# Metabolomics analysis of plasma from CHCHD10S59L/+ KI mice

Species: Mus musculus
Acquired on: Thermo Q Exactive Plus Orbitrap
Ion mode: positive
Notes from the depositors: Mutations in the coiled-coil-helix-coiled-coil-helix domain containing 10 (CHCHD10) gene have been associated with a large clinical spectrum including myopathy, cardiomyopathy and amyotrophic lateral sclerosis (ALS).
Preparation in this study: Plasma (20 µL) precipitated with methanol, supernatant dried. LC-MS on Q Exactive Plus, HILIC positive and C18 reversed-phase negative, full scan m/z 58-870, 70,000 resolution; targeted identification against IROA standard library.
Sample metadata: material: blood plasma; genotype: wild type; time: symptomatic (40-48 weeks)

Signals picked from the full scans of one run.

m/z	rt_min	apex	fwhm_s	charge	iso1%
74.061	17.97	4.2e5	2	-	-
139.988	17.97	1.3e6	1	-	-
184.986	17.97	1.2e6	1	-	-
303.885	17.97	8.5e5	1	-	-
116.972	17.97	7.0e5	1	-	-
143.959	17.97	7.0e5	1	-	-
471.797	17.97	5.4e5	1	-	-
140.996	17.97	4.6e5	1	-	-
141.984	17.97	4.5e5	1	-	-
186.981	17.97	4.5e5	1	-	-
496.341	17.97	4.5e5	1	-	-
161.970	17.97	4.4e5	1	-	-
223.989	17.97	4.4e5	3	-	-
490.819	17.97	4.4e5	1	-	-
488.824	17.97	3.2e5	1	-	-
453.787	17.97	3.1e5	1	-	-
118.968	17.97	3.0e5	1	-	-
200.973	17.97	3.0e5	2	-	-
170.118	17.98	5.2e5	3	-	-
325.249	17.99	8.7e5	3	1	19
74.061	18.04	4.7e5	4	-	-
104.108	18.04	1.1e6	3	-	-
303.885	18.04	4.2e5	2	-	-
158.962	18.04	4.0e5	2	-	-
72.082	18.06	3.0e5	3	-	-
74.061	18.09	4.8e5	3	1	5
224.129	18.10	1.9e6	27	-	-
346.010	18.10	1.2e6	27	-	-
235.093	18.12	2.4e6	10	-	-
315.081	18.12	1.1e6	8	-	-
205.083	18.12	7.0e5	10	-	-
294.102	18.12	5.3e5	13	-	-
263.088	18.12	3.5e5	13	1	13
74.061	18.13	4.6e5	2	1	7
114.092	18.13	5.4e5	27	-	-
191.103	18.14	5.0e5	11	-	-
72.082	18.15	3.1e5	3	-	-
74.061	18.16	4.7e5	2	-	-
112.076	18.17	6.6e5	40	-	-
72.082	18.17	2.9e5	2	-	-
132.066	18.18	4.6e5	20	-	-
60.045	18.18	5.6e5	10	-	-
114.092	18.19	6.1e5	20	-	-
141.959	18.22	6.8e5	1	-	-
74.061	18.22	5.1e5	1	-	-
143.959	18.22	3.7e5	1	-	-
140.962	18.22	3.1e5	1	-	-
72.082	18.24	3.2e5	3	-	-
151.626	18.25	5.2e5	3	-	-
140.962	18.28	1.0e6	3	-	-
158.973	18.28	5.1e5	3	-	-
181.989	18.28	9.4e5	3	-	-
287.890	18.29	1.8e6	2	1	7
264.874	18.29	1.8e6	1	-	-
72.938	18.29	1.4e6	2	-	-
154.991	18.29	1.3e6	2	-	-
116.972	18.29	1.2e6	2	-	-
128.951	18.29	1.2e6	3	-	-
246.863	18.29	1.1e6	1	-	-
139.988	18.29	1.0e6	2	1	5
130.967	18.29	1.0e6	2	-	-
305.900	18.29	8.9e5	2	-	-
200.973	18.29	7.4e5	3	-	-
223.989	18.29	7.3e5	3	-	-
139.964	18.29	7.2e5	2	-	-
180.990	18.29	7.0e5	2	-	-
131.975	18.29	6.6e5	2	-	-
143.082	18.29	6.5e5	3	-	-
140.996	18.29	6.2e5	3	-	-
129.066	18.29	5.8e5	3	-	-
118.968	18.29	5.6e5	2	-	-
73.077	18.29	5.5e5	3	-	-
282.884	18.29	4.6e5	2	-	-
98.513	18.29	4.5e5	2	-	-
328.916	18.29	4.4e5	2	-	-
266.874	18.29	4.3e5	1	-	-
328.893	18.29	4.2e5	2	-	-
145.955	18.29	4.2e5	2	-	-
144.983	18.29	4.1e5	5	-	-
69.046	18.29	3.7e5	9	-	-
71.061	18.29	3.5e5	3	-	-
148.977	18.29	3.5e5	2	-	-
98.962	18.29	3.3e5	2	-	-
157.974	18.29	3.3e5	2	-	-
129.959	18.29	3.2e5	2	-	-
111.969	18.29	3.1e5	2	-	-
248.863	18.29	3.0e5	1	-	-
142.959	18.29	3.0e5	2	1	15
307.901	18.29	3.0e5	2	-	-
85.077	18.29	2.9e5	3	-	-
282.280	18.30	4.6e5	1	1	20
186.981	18.31	5.6e5	3	-	-
224.012	18.31	4.1e5	3	-	-
114.056	18.32	4.6e5	28	-	-
72.082	18.32	2.9e5	9	-	-
143.959	18.36	4.8e5	1	-	-
161.970	18.36	4.0e5	1	-	-
74.061	18.41	5.6e5	15	-	-
88.040	18.42	3.6e5	38	-	-
102.092	18.44	4.5e5	47	-	-
